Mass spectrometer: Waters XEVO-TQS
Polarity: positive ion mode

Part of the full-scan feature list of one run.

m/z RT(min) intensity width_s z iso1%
149.741 11.92 1.3e6 46 - -
305.748 11.92 1.2e6 18 - -
163.666 11.92 1.1e6 14 - -
172.424 11.92 1.1e6 54 - -
149.552 11.92 1.1e6 22 - -
327.548 11.92 8.7e5 16 - -
227.807 11.95 2.0e6 16 - -
185.844 11.95 1.2e6 32 - -
199.076 11.95 1.0e6 60 - -
95.428 11.95 9.2e5 36 - -
123.845 11.98 1.3e6 26 - -
364.912 11.98 1.1e6 30 - -
142.747 11.98 1.1e6 28 - -
138.022 11.98 9.9e5 28 - -
172.550 12.02 1.5e6 92 - -
163.603 12.02 1.0e6 10 - -
185.970 12.02 9.1e5 46 - -
212.181 12.02 8.4e5 22 - -
181.056 12.02 8.1e5 10 - -
228.122 12.05 2.5e6 8 - -
188.491 12.05 1.6e6 26 - -
348.341 12.05 1.0e6 40 - -
278.402 12.05 8.5e5 20 - -
232.596 12.05 7.8e5 44 - -
141.487 12.08 1.1e6 28 - -
199.013 12.08 1.1e6 48 - -
149.111 12.08 9.3e5 14 - -
148.544 12.08 7.1e5 12 - -
154.908 12.12 1.4e6 86 - -
141.928 12.12 1.4e6 48 - -
137.896 12.12 1.3e6 58 - -
96.815 12.12 1.2e6 16 - -
189.121 12.12 1.1e6 30 - -
142.054 12.12 1.1e6 30 - -
141.424 12.12 1.1e6 60 - -
316.459 12.12 9.7e5 20 - -
251.813 12.12 9.1e5 20 - -
198.950 12.12 8.2e5 16 - -
346.262 12.12 8.0e5 12 - -
149.804 12.15 1.2e6 24 - -
